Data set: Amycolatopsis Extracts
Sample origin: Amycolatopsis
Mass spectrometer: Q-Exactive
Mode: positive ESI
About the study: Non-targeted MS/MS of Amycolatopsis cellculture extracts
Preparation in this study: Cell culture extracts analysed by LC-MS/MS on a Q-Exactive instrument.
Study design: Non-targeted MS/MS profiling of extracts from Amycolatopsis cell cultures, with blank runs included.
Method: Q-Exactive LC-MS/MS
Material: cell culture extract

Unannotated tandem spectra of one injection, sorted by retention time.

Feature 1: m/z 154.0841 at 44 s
[80.0576, 2]
[86.0604, 3]
[108.0446, 4]
[109.0288, 6]
[109.0652, 4]
[109.9588, 10]
[110.9157, 3]
[111.0444, 23]
[112.0393, 3]
[112.0765, 3]
[122.0223, 11]
[123.0130, 2]
[126.0560, 3]
[126.0921, 5]
[130.9819, 13]
[131.0277, 39]
[133.0286, 4]
[135.9455, 5]
[137.0235, 100]
[137.0599, 11]
[140.0328, 13]
[142.0338, 17]
[150.0555, 9]
[151.0393, 54]
[152.0428, 6]
[154.0846, 92]

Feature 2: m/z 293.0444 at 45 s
[84.9599, 67]
[102.9703, 12]
[120.9806, 2]
[224.0237, 4]
[227.0103, 10]
[234.9920, 7]
[242.0340, 55]
[246.9943, 3]
[252.0185, 7]
[253.0020, 8]
[260.0442, 21]
[270.0285, 100]
[288.0390, 25]

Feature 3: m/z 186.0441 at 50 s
[84.0449, 2]
[84.9599, 65]
[98.0697, 2]
[102.9704, 15]
[120.9808, 2]
[122.0219, 9]
[125.0592, 3]
[126.0548, 11]
[126.0911, 8]
[131.0277, 20]
[133.0281, 7]
[138.0545, 2]
[140.0329, 14]
[140.0709, 10]
[142.0339, 79]
[150.0556, 2]
[151.0392, 100]
[152.0420, 3]
[158.0485, 2]
[163.0277, 2]
[168.0659, 18]
[176.0596, 19]

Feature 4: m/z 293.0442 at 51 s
[84.9600, 67]
[102.9707, 12]
[120.9817, 2]
[133.8204, 1]
[209.0004, 2]
[224.0233, 4]
[225.0287, 2]
[227.0106, 9]
[234.9913, 2]
[242.0338, 68]
[245.0195, 2]
[252.0185, 10]
[260.0446, 24]
[270.0284, 100]
[288.0384, 27]

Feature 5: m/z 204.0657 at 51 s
[84.0445, 3]
[84.9599, 100]
[86.0604, 3]
[98.0604, 4]
[102.0916, 12]
[102.9706, 18]
[103.0950, 11]
[120.9809, 3]
[126.0553, 3]
[138.0548, 3]
[139.9821, 8]
[156.0851, 4]
[158.0493, 7]
[161.0607, 25]
[162.0763, 3]
[168.0261, 2]
[176.0596, 38]
[186.0444, 9]
[186.0917, 19]
[194.0699, 7]

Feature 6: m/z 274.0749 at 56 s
[81.9825, 1]
[86.0602, 100]
[107.0329, 2]
[134.0268, 9]
[137.0239, 2]
[174.9703, 7]
[191.9967, 1]
[192.9810, 35]
[193.8604, 1]
[203.0386, 2]
[210.0077, 35]
[210.9916, 51]
[215.9675, 1]
[228.0184, 81]
[229.0026, 5]
[239.1658, 1]
[246.0280, 9]
[251.0341, 1]
[256.0122, 1]
[257.0898, 1]

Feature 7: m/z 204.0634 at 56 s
[84.9602, 1]
[97.9776, 1]
[115.0539, 2]
[126.0552, 1]
[126.1547, 1]
[131.0492, 1]
[133.0644, 2]
[138.0547, 2]
[139.9819, 2]
[140.0470, 2]
[141.0500, 10]
[151.8144, 1]
[159.0445, 5]
[161.0599, 100]
[162.1005, 1]
[187.0382, 15]
[189.0172, 5]
[192.9825, 1]
[204.0636, 23]

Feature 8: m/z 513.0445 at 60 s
[111.0398, 2]
[192.9818, 3]
[206.0175, 2]
[210.9921, 3]
[287.0953, 3]
[293.9913, 3]
[325.9509, 100]
[326.9538, 11]
[342.9777, 81]
[343.9838, 7]
[344.9909, 3]
[360.0042, 74]
[360.0493, 3]
[361.0065, 3]
[366.0406, 3]
[434.6677, 2]

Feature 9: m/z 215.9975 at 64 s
[84.9597, 4]
[85.0107, 5]
[138.9852, 4]
[139.0065, 4]
[157.0264, 97]
[166.0414, 2]
[174.0078, 3]
[174.9710, 7]
[180.9956, 57]
[188.0580, 3]
[192.9503, 2]
[192.9810, 44]
[199.0061, 95]
[206.0697, 4]
[210.9915, 100]

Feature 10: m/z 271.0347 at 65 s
[175.1933, 3]
[181.9660, 7]
[192.0736, 3]
[199.9763, 5]
[235.9408, 13]
[253.9505, 12]
[271.0346, 100]

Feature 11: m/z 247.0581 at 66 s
[124.0873, 29]
[130.0590, 3]
[154.0631, 35]
[169.7942, 3]
[201.0227, 5]
[202.0303, 4]
[216.9546, 5]
[238.2120, 4]
[247.0582, 100]

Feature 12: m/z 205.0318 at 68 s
[87.0442, 1]
[99.0063, 2]
[105.9345, 2]
[109.0283, 3]
[123.0444, 10]
[123.9449, 2]
[125.0048, 2]
[125.0227, 2]
[126.0315, 9]
[127.0014, 19]
[128.9504, 9]
[140.0461, 8]
[141.0547, 52]
[143.0588, 7]
[144.0524, 2]
[146.9610, 5]
[149.0234, 10]
[154.9963, 20]
[155.0805, 8]
[159.0273, 2]
[159.1182, 2]
[163.9405, 15]
[171.9982, 16]
[174.9848, 2]
[181.9506, 10]
[185.0258, 6]
[187.0212, 100]
[188.0300, 11]
[188.0696, 2]
[199.9756, 2]
[205.0322, 89]

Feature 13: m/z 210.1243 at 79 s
[91.0543, 3]
[103.0751, 1]
[105.0696, 2]
[120.0443, 2]
[148.0394, 100]
[149.0081, 2]
[151.0392, 3]
[153.0790, 2]
[192.1026, 11]

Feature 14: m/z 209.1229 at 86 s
[84.9595, 1]
[87.1092, 1]
[89.0598, 24]
[103.0755, 37]
[121.0854, 1]
[125.0708, 2]
[133.0859, 8]
[147.1018, 2]
[150.0634, 2]
[165.1121, 1]
[185.9281, 1]
[203.9387, 1]
[209.1261, 100]

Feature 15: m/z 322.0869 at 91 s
[84.9599, 39]
[85.0286, 3]
[102.9704, 4]
[159.0055, 24]
[159.0264, 1]
[169.0474, 8]
[176.0320, 100]
[253.0860, 4]
[271.0969, 15]
[281.0808, 6]
[289.1065, 6]
[299.0912, 67]
[305.0627, 52]
[317.1025, 24]
[322.0895, 41]

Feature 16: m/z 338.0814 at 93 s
[141.9952, 3]
[153.0657, 2]
[160.0057, 1]
[167.1189, 4]
[224.9964, 2]
[227.0116, 13]
[239.0481, 2]
[245.0228, 12]
[253.0636, 64]
[267.0432, 6]
[269.0585, 23]
[271.0439, 3]
[271.0740, 85]
[287.0690, 18]
[294.0897, 2]
[297.0528, 74]
[315.0632, 100]
[338.0775, 2]

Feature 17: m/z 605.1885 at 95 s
[137.9673, 3]
[251.0419, 3]
[299.0715, 3]
[317.0810, 100]
[324.3410, 3]
[335.0916, 66]
[345.0758, 78]
[363.0856, 26]
[559.1851, 12]

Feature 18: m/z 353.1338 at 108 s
[108.0355, 5]
[119.9661, 4]
[120.0443, 6]
[162.0553, 7]
[186.0539, 7]
[194.1021, 4]
[198.0550, 100]
[211.9187, 4]
[213.9911, 4]
[215.0813, 29]
[216.0662, 51]
[221.8922, 5]
[230.1403, 21]
[233.0925, 16]
[234.0763, 35]
[299.1002, 6]

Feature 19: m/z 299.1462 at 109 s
[115.0367, 6]
[115.9842, 1]
[141.0237, 1]
[181.0970, 5]
[207.0991, 22]
[216.9615, 10]
[234.9719, 13]
[237.9948, 1]
[251.9375, 1]
[257.9871, 1]
[275.9983, 4]
[281.1369, 2]
[299.1458, 100]

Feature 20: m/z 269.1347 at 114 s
[85.0259, 1]
[97.1003, 1]
[133.0282, 5]
[138.0319, 1]
[141.0543, 1]
[151.0390, 2]
[153.0548, 36]
[163.0390, 1]
[165.0545, 2]
[173.0601, 1]
[175.0385, 3]
[177.0554, 1]
[183.0652, 1]
[191.0706, 1]
[193.0497, 3]
[195.0649, 1]
[199.0319, 1]
[205.0870, 1]
[207.0674, 1]
[207.0993, 24]
[233.0799, 2]
[236.1809, 1]
[251.0912, 2]
[251.1246, 1]
[269.1355, 100]

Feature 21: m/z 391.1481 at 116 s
[149.0235, 50]
[159.0056, 17]
[167.0342, 5]
[180.0995, 49]
[202.0111, 7]
[234.0374, 100]

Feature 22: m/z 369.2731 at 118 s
[173.0208, 6]
[190.0475, 23]
[196.1309, 58]
[202.0839, 100]

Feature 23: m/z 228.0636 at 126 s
[86.0257, 4]
[105.9343, 4]
[128.9504, 10]
[135.9447, 3]
[143.0595, 23]
[146.9616, 4]
[150.0257, 3]
[152.0651, 49]
[155.0173, 13]
[161.0703, 33]
[163.9409, 27]
[164.0233, 29]
[164.0744, 28]
[165.1387, 4]
[173.0798, 26]
[175.0810, 27]
[181.9514, 13]
[184.0866, 17]
[186.9565, 4]
[210.0917, 19]
[211.0059, 15]
[211.1425, 4]
[228.0633, 100]

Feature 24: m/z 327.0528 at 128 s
[89.0597, 3]
[98.9841, 13]
[113.0057, 2]
[159.8615, 2]
[178.0553, 2]
[187.0061, 9]
[193.0794, 50]
[203.0151, 2]
[231.0118, 3]
[233.9986, 15]
[249.0216, 37]
[261.9949, 2]
[264.1827, 2]
[277.0164, 100]
[277.0431, 3]
[309.0410, 3]
[327.0530, 56]

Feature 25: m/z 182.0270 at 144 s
[83.0855, 1]
[94.0652, 1]
[100.1120, 2]
[122.0361, 1]
[139.0628, 3]
[150.0008, 1]
[164.1069, 1]
[165.0548, 61]
[167.0035, 11]
[182.0271, 100]

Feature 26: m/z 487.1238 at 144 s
[85.0287, 5]
[187.0065, 3]
[206.0992, 2]
[231.0114, 3]
[248.0156, 4]
[263.0371, 12]
[291.0319, 49]
[292.0397, 10]
[308.0348, 2]
[323.0578, 10]
[341.0693, 100]
[384.4272, 2]
[410.4337, 3]
[487.1282, 12]

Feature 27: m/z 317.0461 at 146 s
[137.0233, 100]
[138.0267, 2]
[163.0197, 17]
[181.0302, 16]
[317.0462, 9]

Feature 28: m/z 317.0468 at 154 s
[137.0234, 100]
[138.0269, 2]
[139.0392, 5]
[140.0421, 3]
[151.0391, 5]
[152.0427, 4]
[163.0198, 15]
[164.0426, 2]
[181.0304, 17]
[181.0496, 6]
[182.0529, 6]
[185.1151, 5]
[317.0467, 9]

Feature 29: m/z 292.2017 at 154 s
[98.0601, 2]
[129.0693, 2]
[141.0699, 1]
[143.0851, 1]
[167.0856, 16]
[171.0806, 7]
[185.0962, 28]
[213.0911, 100]
[230.1177, 24]
[247.1441, 39]
[257.1374, 1]

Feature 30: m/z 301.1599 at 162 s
[123.0808, 3]
[130.0498, 2]
[161.0718, 2]
[185.1150, 68]
[203.1437, 2]
[215.1177, 16]
[259.2026, 7]
[283.1443, 9]
[301.1599, 100]
